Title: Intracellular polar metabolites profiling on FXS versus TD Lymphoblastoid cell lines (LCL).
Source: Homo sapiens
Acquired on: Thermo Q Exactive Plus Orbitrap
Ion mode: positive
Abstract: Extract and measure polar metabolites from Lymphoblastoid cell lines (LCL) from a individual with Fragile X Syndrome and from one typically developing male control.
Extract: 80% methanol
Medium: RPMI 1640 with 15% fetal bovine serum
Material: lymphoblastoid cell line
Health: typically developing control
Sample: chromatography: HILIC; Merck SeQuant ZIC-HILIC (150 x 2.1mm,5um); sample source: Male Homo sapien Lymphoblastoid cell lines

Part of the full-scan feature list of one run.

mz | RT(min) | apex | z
246.243 | 14.50 | 3.1e4 | -
126.103 | 14.50 | 2.6e4 | -
130.154 | 14.52 | 5.4e4 | -
252.144 | 14.52 | 3.4e4 | -
225.185 | 14.52 | 3.2e4 | -
122.060 | 14.52 | 3.1e4 | -
126.078 | 14.52 | 3.0e4 | -
97.048 | 14.52 | 2.6e4 | -
828.089 | 14.55 | 3.8e4 | -
228.159 | 14.55 | 3.3e4 | -
117.139 | 14.55 | 2.6e4 | -
197.017 | 14.55 | 2.1e4 | -
132.166 | 14.57 | 3.1e4 | -
251.164 | 14.57 | 2.9e4 | -
123.092 | 14.57 | 2.5e4 | -
192.102 | 14.57 | 2.1e4 | -
212.087 | 14.60 | 3.4e4 | -
135.081 | 14.60 | 3.2e4 | -
238.188 | 14.60 | 2.4e4 | -
205.004 | 14.60 | 2.3e4 | -
215.094 | 14.60 | 2.2e4 | -
171.142 | 14.60 | 2.0e4 | -
223.180 | 14.62 | 3.4e4 | -
197.117 | 14.62 | 2.9e4 | -
710.221 | 14.64 | 4.3e4 | -
271.227 | 14.64 | 2.8e4 | -
110.097 | 14.64 | 2.8e4 | -
146.092 | 14.64 | 2.6e4 | -
204.123 | 14.64 | 2.5e4 | -
157.989 | 14.64 | 2.5e4 | -
200.237 | 14.64 | 2.0e4 | -
710.077 | 14.67 | 4.2e4 | -
302.196 | 14.67 | 3.3e4 | -
131.165 | 14.67 | 2.5e4 | -
196.133 | 14.67 | 2.4e4 | -
163.033 | 14.69 | 3.9e4 | -
192.062 | 14.69 | 2.7e4 | -
182.154 | 14.69 | 2.4e4 | -
124.053 | 14.72 | 2.6e4 | -
88.079 | 14.72 | 2.3e4 | -
102.055 | 14.72 | 2.3e4 | -
157.080 | 14.77 | 3.5e4 | -
209.138 | 14.77 | 2.9e4 | -
236.149 | 14.77 | 2.5e4 | -
288.253 | 14.77 | 2.4e4 | -
234.918 | 14.77 | 2.3e4 | -
245.136 | 14.79 | 1.8e5 | -
225.149 | 14.79 | 3.2e4 | -
137.065 | 14.79 | 2.6e4 | -
187.108 | 14.79 | 2.5e4 | -
709.791 | 14.81 | 4.1e4 | -
212.105 | 14.81 | 3.8e4 | -
159.117 | 14.81 | 3.4e4 | -
358.233 | 14.81 | 3.2e4 | -
284.961 | 14.81 | 3.0e4 | -
97.048 | 14.81 | 2.5e4 | -
197.017 | 14.81 | 2.5e4 | -
127.112 | 14.81 | 2.1e4 | -
212.128 | 14.84 | 2.9e4 | -
259.190 | 14.84 | 2.5e4 | -
236.164 | 14.84 | 2.5e4 | -
117.139 | 14.84 | 2.4e4 | -
244.902 | 14.86 | 3.5e4 | -
144.066 | 14.86 | 3.4e4 | -
150.113 | 14.86 | 3.0e4 | -
143.107 | 14.86 | 2.7e4 | -
119.090 | 14.86 | 2.6e4 | -
166.098 | 14.86 | 2.0e4 | -
212.105 | 14.89 | 3.6e4 | -
155.082 | 14.89 | 3.6e4 | -
273.189 | 14.89 | 2.9e4 | -
113.060 | 14.89 | 2.8e4 | -
165.091 | 14.89 | 2.7e4 | -
258.206 | 14.89 | 2.4e4 | -
230.139 | 14.89 | 2.3e4 | -
286.958 | 14.91 | 3.3e4 | -
187.144 | 14.91 | 2.6e4 | -
204.087 | 14.91 | 2.4e4 | -
165.102 | 14.94 | 2.9e4 | -
96.958 | 14.94 | 2.4e4 | -
221.023 | 14.96 | 2.9e4 | -
75.094 | 14.96 | 2.8e4 | -
111.081 | 14.96 | 2.7e4 | -
167.082 | 14.96 | 2.3e4 | -
239.932 | 14.98 | 3.3e4 | -
219.983 | 14.98 | 3.0e4 | -
199.170 | 14.98 | 2.4e4 | -
140.143 | 14.98 | 2.2e4 | -
200.165 | 15.01 | 3.8e4 | -
377.229 | 15.01 | 2.8e4 | -
202.167 | 15.01 | 2.6e4 | -
87.100 | 15.01 | 2.6e4 | -
192.062 | 15.01 | 2.1e4 | -
88.048 | 15.03 | 3.3e4 | -
298.238 | 15.03 | 2.6e4 | -
204.226 | 15.03 | 2.4e4 | -
178.086 | 15.03 | 2.2e4 | -
171.102 | 15.06 | 3.4e4 | -
290.269 | 15.06 | 2.7e4 | -
213.148 | 15.06 | 2.6e4 | -
164.115 | 15.06 | 1.9e4 | -
261.110 | 15.08 | 4.8e4 | -
197.009 | 15.08 | 4.5e4 | -
212.105 | 15.08 | 3.5e4 | -
238.180 | 15.08 | 2.7e4 | -
140.071 | 15.08 | 2.3e4 | -
233.079 | 15.08 | 2.2e4 | -
236.149 | 15.08 | 2.2e4 | -
206.118 | 15.08 | 2.1e4 | -
828.088 | 15.11 | 3.2e4 | -
212.128 | 15.11 | 2.6e4 | -
131.165 | 15.11 | 2.2e4 | -
105.074 | 15.11 | 2.2e4 | -
190.126 | 15.11 | 2.2e4 | -
181.031 | 15.13 | 4.0e4 | -
244.033 | 15.13 | 2.4e4 | -
215.094 | 15.13 | 2.3e4 | -
221.017 | 15.13 | 2.2e4 | -
710.077 | 15.16 | 5.2e4 | -
140.972 | 15.16 | 3.1e4 | -
165.102 | 15.16 | 2.8e4 | -
171.142 | 15.16 | 2.7e4 | -
302.196 | 15.18 | 3.8e4 | -
241.179 | 15.18 | 2.7e4 | -
97.048 | 15.18 | 2.6e4 | -
182.190 | 15.18 | 2.4e4 | -
226.180 | 15.18 | 2.3e4 | -
160.133 | 15.18 | 2.2e4 | -
157.029 | 15.20 | 3.7e4 | -
225.148 | 15.20 | 3.2e4 | -
169.097 | 15.20 | 3.2e4 | -
130.154 | 15.23 | 5.1e4 | -
131.082 | 15.23 | 3.5e4 | -
140.143 | 15.23 | 2.4e4 | -
190.123 | 15.23 | 2.2e4 | -
196.133 | 15.23 | 2.1e4 | -
96.958 | 15.25 | 2.7e4 | -
259.190 | 15.25 | 2.6e4 | -
216.159 | 15.25 | 2.4e4 | -
171.102 | 15.28 | 2.8e4 | -
127.112 | 15.28 | 2.7e4 | -
225.185 | 15.28 | 2.7e4 | -
221.023 | 15.28 | 2.5e4 | -
214.180 | 15.28 | 2.5e4 | -
171.138 | 15.30 | 3.0e4 | -
200.201 | 15.30 | 2.8e4 | -
199.015 | 15.30 | 2.4e4 | -
119.090 | 15.30 | 2.4e4 | -
130.166 | 15.33 | 2.2e4 | -
110.097 | 15.35 | 2.9e4 | -
171.157 | 15.35 | 2.6e4 | -
828.087 | 15.37 | 3.7e4 | -
205.086 | 15.37 | 2.0e4 | -
288.253 | 15.40 | 3.9e4 | -
709.791 | 15.40 | 3.7e4 | -
219.989 | 15.40 | 2.4e4 | -
127.076 | 15.40 | 2.1e4 | -
137.096 | 15.42 | 3.9e4 | -
212.105 | 15.42 | 3.8e4 | -
113.060 | 15.42 | 2.8e4 | -
272.222 | 15.42 | 2.6e4 | -
197.128 | 15.42 | 2.4e4 | -
124.053 | 15.42 | 2.3e4 | -
140.021 | 15.45 | 2.7e4 | -
186.222 | 15.45 | 2.6e4 | -
138.128 | 15.45 | 2.2e4 | -
223.118 | 15.47 | 3.0e4 | -
383.217 | 15.47 | 3.0e4 | -
166.098 | 15.47 | 2.1e4 | -
234.918 | 15.50 | 2.2e4 | -
167.082 | 15.50 | 2.1e4 | -
130.155 | 15.52 | 4.3e4 | -
160.133 | 15.52 | 2.1e4 | -
313.176 | 15.54 | 2.3e4 | -
87.100 | 15.57 | 3.8e4 | -
340.268 | 15.59 | 2.9e4 | -
285.181 | 15.59 | 2.5e4 | -
270.206 | 15.59 | 2.4e4 | -
143.107 | 15.62 | 3.2e4 | -
199.133 | 15.62 | 3.0e4 | -
186.185 | 15.62 | 3.0e4 | -
187.144 | 15.62 | 2.4e4 | -
220.169 | 15.62 | 2.2e4 | -
130.154 | 15.64 | 5.6e4 | -
152.100 | 15.64 | 3.2e4 | -
236.164 | 15.64 | 3.0e4 | -
236.149 | 15.64 | 3.0e4 | -
192.062 | 15.64 | 2.1e4 | -
130.050 | 15.67 | 2.9e4 | -
212.087 | 15.67 | 2.9e4 | -
298.238 | 15.67 | 2.6e4 | -
145.101 | 15.67 | 2.1e4 | -
218.139 | 15.69 | 2.9e4 | -
237.170 | 15.69 | 2.5e4 | -
197.154 | 15.69 | 2.5e4 | -
246.243 | 15.72 | 2.3e4 | -
197.117 | 15.72 | 2.0e4 | -
710.220 | 15.74 | 4.0e4 | -
147.055 | 15.74 | 3.7e4 | -
828.087 | 15.74 | 3.0e4 | -
150.113 | 15.76 | 3.1e4 | -
377.229 | 15.76 | 2.7e4 | -
214.180 | 15.76 | 2.1e4 | -
251.164 | 15.79 | 2.9e4 | -
225.185 | 15.79 | 2.8e4 | -
130.154 | 15.81 | 5.6e4 | -
126.128 | 15.81 | 2.9e4 | -
370.201 | 15.81 | 2.4e4 | -
429.279 | 15.84 | 3.0e4 | -
290.269 | 15.84 | 2.7e4 | -
199.015 | 15.86 | 3.0e4 | -
220.925 | 15.86 | 3.0e4 | -
203.184 | 15.86 | 2.9e4 | -
216.159 | 15.86 | 2.5e4 | -
162.929 | 15.86 | 2.4e4 | -
244.154 | 15.86 | 2.1e4 | -
199.133 | 15.89 | 3.0e4 | -
196.133 | 15.89 | 2.4e4 | -
258.170 | 15.89 | 2.3e4 | -
288.253 | 15.91 | 2.9e4 | -
226.180 | 15.91 | 2.8e4 | -
238.180 | 15.91 | 2.4e4 | -
239.164 | 15.91 | 2.3e4 | -
126.078 | 15.93 | 3.2e4 | -
119.090 | 15.93 | 3.0e4 | -
223.173 | 15.93 | 2.6e4 | -
140.071 | 15.93 | 2.5e4 | -
186.222 | 15.96 | 3.3e4 | -
182.154 | 15.96 | 3.2e4 | -
192.062 | 15.96 | 2.9e4 | -
219.989 | 15.96 | 2.1e4 | -
197.128 | 15.98 | 2.0e4 | -
383.217 | 16.01 | 2.7e4 | -
205.086 | 16.01 | 2.3e4 | -
195.974 | 16.03 | 2.9e4 | -
220.925 | 16.03 | 2.6e4 | -
273.189 | 16.03 | 2.4e4 | -
709.933 | 16.06 | 4.4e4 | -
212.128 | 16.08 | 3.3e4 | -
200.237 | 16.08 | 3.0e4 | -
107.071 | 16.08 | 2.7e4 | -
191.143 | 16.08 | 2.5e4 | -
116.082 | 16.10 | 2.8e4 | -
96.958 | 16.10 | 2.6e4 | -
167.082 | 16.10 | 2.1e4 | -
225.185 | 16.13 | 3.2e4 | -
340.267 | 16.13 | 3.2e4 | -
204.226 | 16.13 | 3.1e4 | -
164.115 | 16.13 | 2.7e4 | -
201.123 | 16.13 | 2.7e4 | -
253.216 | 16.13 | 2.4e4 | -
222.149 | 16.15 | 2.7e4 | -
185.129 | 16.15 | 2.5e4 | -
237.170 | 16.15 | 2.4e4 | -
241.179 | 16.18 | 3.1e4 | -
171.157 | 16.18 | 3.0e4 | -
383.217 | 16.18 | 2.5e4 | -
201.160 | 16.18 | 2.4e4 | -
710.077 | 16.20 | 6.6e4 | -
74.095 | 16.20 | 3.2e4 | -
296.926 | 16.20 | 2.6e4 | -
151.075 | 16.20 | 2.6e4 | -
223.118 | 16.23 | 2.9e4 | -
162.929 | 16.23 | 2.4e4 | -
238.180 | 16.23 | 2.3e4 | -
187.144 | 16.27 | 2.3e4 | -
255.195 | 16.30 | 2.7e4 | -
198.007 | 16.32 | 2.6e4 | -
132.077 | 16.35 | 2.9e5 | -
251.200 | 16.35 | 2.8e4 | -
370.201 | 16.35 | 2.8e4 | -
183.149 | 16.35 | 2.6e4 | -
236.149 | 16.37 | 3.2e4 | -
